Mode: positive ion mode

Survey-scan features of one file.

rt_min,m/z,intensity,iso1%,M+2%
0.70,110.007,7.3e2,-,-
0.70,182.962,2.3e2,-,-
0.70,128.024,1.2e2,-,-
0.70,413.863,1.1e2,-,-
0.70,225.985,9.0e1,22,-
0.70,670.792,8.6e1,-,-
0.70,268.942,8.1e1,-,-
0.70,444.808,7.5e1,-,-
0.71,140.963,3.8e2,-,-
0.71,213.912,2.8e2,-,-
0.71,111.014,2.7e2,-,-
0.71,112.011,2.5e2,-,-
0.71,254.935,2.5e2,-,-
0.71,200.971,1.6e2,-,-
0.71,112.973,1.6e2,-,-
0.71,151.039,1.1e2,-,-
0.71,183.964,8.4e1,-,-
0.71,202.969,6.4e1,-,-
0.72,114.993,1.2e2,-,-
0.72,255.938,8.6e1,-,-
0.77,510.752,2.3e2,-,-
0.77,426.803,1.2e2,-,-
0.77,846.567,9.9e1,-,-
0.77,1014.474,9.1e1,60,97
0.77,1100.420,7.7e1,-,-
0.77,1031.449,6.9e1,-,-
0.78,526.724,5.6e2,9,50
0.78,442.772,4.3e2,-,-
0.78,710.607,1.6e2,-,-
0.78,862.541,1.5e2,-,-
0.78,678.662,1.3e2,-,-
0.78,696.632,1.2e2,-,-
0.78,628.651,1.1e2,-,-
0.78,964.475,9.1e1,-,-
0.78,1200.349,8.3e1,-,-
0.78,1352.285,6.8e1,-,-
0.78,848.568,6.6e1,-,-
0.78,1115.394,6.6e1,-,-
0.79,290.834,2.8e3,-,-
0.79,206.877,1.7e3,-,-
0.79,542.697,1.2e3,8,52
0.79,122.926,1.0e3,-,-
0.79,292.836,1.0e3,-,-
0.79,458.744,8.8e2,-,-
0.79,208.882,6.0e2,-,-
0.79,274.866,4.7e2,-,-
0.79,460.743,4.5e2,-,-
0.79,124.927,2.1e2,-,-
0.79,374.793,2.0e2,-,-
0.79,190.913,1.8e2,-,-
0.79,291.843,1.7e2,-,-
0.79,794.554,1.4e2,-,-
0.79,546.695,1.4e2,-,-
0.79,294.838,1.3e2,-,-
0.79,700.589,1.3e2,-,-
0.79,718.561,1.3e2,-,-
0.79,878.512,1.2e2,-,-
0.79,712.601,1.1e2,-,-
0.79,780.584,1.1e2,-,-
0.79,870.492,1.0e2,-,-
0.79,880.509,9.9e1,-,-
0.79,1268.309,6.5e1,-,-
0.79,866.534,6.4e1,-,-
0.79,380.748,2.2e2,-,-
0.79,616.634,1.5e2,-,-
0.81,212.845,4.8e2,-,-
0.82,185.032,4.7e2,-,-
0.82,175.120,1.6e2,-,-
0.82,105.116,1.2e2,-,-
0.83,147.078,6.1e2,-,-
0.83,184.072,2.3e2,-,-
0.83,305.126,1.6e2,-,-
0.83,544.703,1.1e2,-,-
0.85,130.049,4.3e2,-,-
0.85,258.102,1.2e2,-,-
0.85,104.076,2.1e2,-,-
0.85,102.060,1.2e2,-,-
0.87,219.022,2.4e2,7,-
0.87,118.091,6.7e1,-,-
0.88,104.111,2.3e2,-,-
0.88,219.025,2.1e2,-,-
0.88,203.051,9.1e1,-,-
0.89,439.119,1.0e2,-,-
0.90,455.090,1.2e3,20,-
0.92,263.009,4.2e2,-,-
0.92,116.072,3.0e2,-,-
0.93,490.152,2.0e2,-,-
0.94,543.097,1.1e3,19,13
0.94,382.061,7.8e2,-,-
0.94,383.060,6.1e2,15,-
0.94,365.088,5.4e2,-,-
0.94,335.050,3.2e2,-,-
0.94,163.062,1.3e2,-,-
0.94,361.122,1.2e2,-,-
0.94,706.136,1.0e2,-,-
0.94,476.140,9.2e1,-,-
0.94,541.105,9.0e1,-,-
0.94,366.099,8.3e1,-,-
0.94,1407.302,8.0e1,-,-
0.94,900.138,6.5e1,-,-
